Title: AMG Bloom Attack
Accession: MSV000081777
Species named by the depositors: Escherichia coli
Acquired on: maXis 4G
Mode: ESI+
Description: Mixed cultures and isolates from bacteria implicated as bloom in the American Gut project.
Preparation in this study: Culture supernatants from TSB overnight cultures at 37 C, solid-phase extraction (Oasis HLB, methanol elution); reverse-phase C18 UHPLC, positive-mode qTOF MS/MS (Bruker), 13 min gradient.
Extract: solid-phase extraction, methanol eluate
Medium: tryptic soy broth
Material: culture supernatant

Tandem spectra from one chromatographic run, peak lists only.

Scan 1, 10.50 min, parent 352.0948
m/z = 86.052, 125.069, 126.089, 139.979, 149.988, 155.957, 159.969, 160.956, 161.980, 179.039, 187.007, 206.030, 222.039, 224.998, 232.009, 232.899, 236.064, 242.087, 243.007, 253.029, 263.032, 265.023, 285.079, 285.103, 287.032, 292.081, 295.915, 299.067, 302.826, 304.052, 310.907, 311.275, 327.090, 329.076, 331.867, 334.941
rel_int = 16, 13, 10, 11, 11, 11, 10, 11, 14, 14, 10, 11, 11, 14, 11, 23, 13, 10, 12, 10, 12, 13, 11, 14, 38, 14, 11, 11, 10, 10, 12, 18, 15, 100, 29, 14

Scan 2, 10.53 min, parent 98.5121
m/z = 87.005, 90.946, 94.942, 95.012, 96.008, 97.008
rel_int = 100, 10, 6, 4, 86, 7

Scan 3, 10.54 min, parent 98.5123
m/z = 78.001, 82.996, 86.006, 87.005, 90.949, 96.010, 97.009
rel_int = 9, 12, 9, 54, 13, 100, 9

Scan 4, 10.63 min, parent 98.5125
m/z = 86.988, 87.004, 90.947, 96.010, 96.115, 97.010
rel_int = 14, 85, 5, 100, 5, 9

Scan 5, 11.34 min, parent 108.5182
m/z = 87.004, 90.902, 94.028, 96.010, 105.016
rel_int = 64, 5, 10, 100, 57

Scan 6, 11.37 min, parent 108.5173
m/z = 87.004, 94.122, 95.010, 96.010, 99.014, 104.025, 105.012
rel_int = 100, 10, 10, 93, 11, 16, 26

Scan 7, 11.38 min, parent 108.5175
m/z = 78.000, 87.004, 95.006, 95.038, 96.010, 104.017, 105.015
rel_int = 5, 59, 10, 4, 100, 5, 33

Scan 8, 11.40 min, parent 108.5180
m/z = 78.035, 86.006, 87.005, 87.038, 88.007, 96.009, 98.014, 99.946, 105.015
rel_int = 5, 10, 100, 14, 7, 79, 14, 8, 12

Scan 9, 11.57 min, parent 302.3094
m/z = 88.079, 109.075, 109.953, 114.970, 158.979, 187.125, 242.011, 244.005, 246.157, 255.185, 261.053, 270.929, 274.891, 283.282, 284.298, 285.030
rel_int = 79, 38, 71, 57, 33, 57, 50, 69, 67, 38, 62, 38, 38, 74, 100, 38

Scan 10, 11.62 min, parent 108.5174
m/z = 87.004, 88.005, 96.008, 97.003, 97.954, 98.009, 105.014
rel_int = 100, 14, 48, 9, 6, 7, 9

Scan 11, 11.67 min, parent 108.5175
m/z = 87.004, 94.012, 96.006, 97.007, 98.009, 104.009
rel_int = 100, 12, 23, 25, 12, 11

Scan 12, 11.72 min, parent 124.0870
m/z = 108.080, 115.965, 124.085
rel_int = 7, 19, 100

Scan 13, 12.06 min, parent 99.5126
m/z = 87.007, 88.004, 97.011, 97.044, 98.004
rel_int = 13, 28, 100, 8, 26

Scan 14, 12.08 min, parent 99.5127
m/z = 87.000, 88.004, 89.001, 97.010
rel_int = 10, 52, 17, 100

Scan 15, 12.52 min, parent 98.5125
m/z = 87.004, 89.514, 96.010, 96.507, 98.513
rel_int = 100, 5, 90, 12, 38

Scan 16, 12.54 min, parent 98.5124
m/z = 87.004, 95.009, 96.010, 97.008
rel_int = 83, 10, 100, 10

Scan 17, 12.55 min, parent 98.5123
m/z = 77.999, 84.001, 86.008, 87.005, 88.071, 91.962, 95.865, 96.009
rel_int = 4, 5, 7, 100, 5, 5, 4, 54

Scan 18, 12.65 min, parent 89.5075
m/z = 77.999, 86.006, 87.005
rel_int = 12, 8, 100

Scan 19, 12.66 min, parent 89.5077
m/z = 78.001, 87.004, 88.004
rel_int = 7, 100, 6

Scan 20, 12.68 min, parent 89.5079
m/z = 77.999, 87.004
rel_int = 8, 100

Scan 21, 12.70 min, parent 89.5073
m/z = 87.005
rel_int = 100

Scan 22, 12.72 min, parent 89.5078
m/z = 77.999, 87.005
rel_int = 6, 100

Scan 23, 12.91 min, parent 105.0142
m/z = 100.000, 103.036, 103.055
rel_int = 26, 33, 100

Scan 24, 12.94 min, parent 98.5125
m/z = 87.005, 88.025, 96.008, 97.010
rel_int = 67, 11, 100, 11
